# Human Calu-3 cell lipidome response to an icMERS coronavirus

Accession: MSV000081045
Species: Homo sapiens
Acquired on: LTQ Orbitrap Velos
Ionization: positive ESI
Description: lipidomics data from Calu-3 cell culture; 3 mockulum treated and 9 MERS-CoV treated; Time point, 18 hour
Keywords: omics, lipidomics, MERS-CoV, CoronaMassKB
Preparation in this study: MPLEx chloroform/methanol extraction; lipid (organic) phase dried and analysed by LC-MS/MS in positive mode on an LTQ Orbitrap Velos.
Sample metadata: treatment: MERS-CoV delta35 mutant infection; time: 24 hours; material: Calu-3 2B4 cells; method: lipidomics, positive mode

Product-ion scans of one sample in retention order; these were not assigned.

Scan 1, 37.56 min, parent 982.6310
339.9808:535 505.4627:210 608.3667:344 643.4929:320 644.4503:814 645.4918:999 652.9525:167 735.4758:133 783.0278:151 796.6867:196 842.8292:178 857.8807:131 862.9059:149 863.8681:151 871.6495:169 882.5279:206 895.6789:285 897.4170:260 900.5342:178 940.2095:154 952.2634:146 964.1092:156

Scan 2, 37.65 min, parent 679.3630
146.9407:161 239.2715:178 292.2202:125 295.1651:158 323.3572:241 339.2448:269 373.2576:184 419.3430:346 519.9631:127 563.1446:184 580.5424:187 584.3920:179 594.2255:329 619.5324:246 621.2850:387 623.3666:207 634.5900:118 636.1140:140 644.7433:266 660.8015:363 661.4655:261 662.5349:999

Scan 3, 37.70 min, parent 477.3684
123.0582:42 195.2269:49 251.1263:70 292.0281:38 343.3534:38 351.3094:39 395.2375:41 401.2981:52 405.3926:55 415.3483:66 416.4323:45 417.2601:201 418.3740:38 419.3757:101 420.4882:36 421.3697:166 431.3595:60 435.3766:87 441.4420:73 447.2051:36 459.4594:999 460.4126:367

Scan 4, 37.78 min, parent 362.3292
123.0902:66 135.0742:146 137.9637:100 149.9982:78 151.1769:176 163.1954:69 172.1031:67 175.0994:182 203.1130:139 207.1918:84 216.2113:66 245.0218:80 278.0786:75 281.8703:66 292.3480:66 304.2018:98 305.2110:166 306.1497:584 343.3960:176 344.4281:999 345.3747:130 355.3945:91

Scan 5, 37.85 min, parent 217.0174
109.0090:43 110.9428:32 114.0514:60 115.0322:47 129.0508:193 139.0354:23 155.0570:330 157.0086:999 157.8684:86 173.1182:293 175.0931:72 175.9248:57 180.9774:20 198.1786:118 199.1072:382 200.2188:34

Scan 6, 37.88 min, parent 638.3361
239.0439:22 337.0239:31 393.0877:96 394.0905:63 470.1210:42 525.1804:90 526.1848:361 581.2444:135 582.2469:999

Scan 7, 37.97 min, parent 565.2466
215.1885:31 241.2481:33 271.2148:96 279.1292:70 335.2110:154 371.2813:23 453.2260:58 509.2668:999 546.5778:34 547.5413:97 548.5415:32

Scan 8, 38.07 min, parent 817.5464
219.1488:106 576.3149:999 632.3452:898 688.3905:160

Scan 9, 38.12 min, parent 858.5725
184.0752:208 208.0238:106 575.9866:121 582.6616:85 598.6514:94 659.7474:708 673.7324:999 674.8066:102 757.7554:80 769.3567:133 771.6611:684 772.7369:140 773.7662:109 774.4713:97 798.5691:191 814.7968:97 816.0929:244 827.2360:135 827.9261:130 839.7886:93 840.5781:202 841.7254:330

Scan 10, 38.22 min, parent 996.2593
340.0135:160 594.2912:40 622.3441:999 640.3477:434 978.2500:30 979.2739:42

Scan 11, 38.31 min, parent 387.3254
173.0626:114 201.1218:999 202.2025:27 203.1491:23 219.1030:88 369.3248:205 370.4095:65

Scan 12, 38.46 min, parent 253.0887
99.0846:59 111.1241:68 123.0968:120 138.1429:52 141.1871:86 151.1812:53 153.1448:62 165.1352:68 169.0194:162 175.0803:55 178.1819:123 179.1794:61 193.0771:420 195.0150:810 196.0840:265 207.1466:64 210.9854:737 217.2012:112 225.2545:52 234.2536:73 235.1434:999 236.1964:201
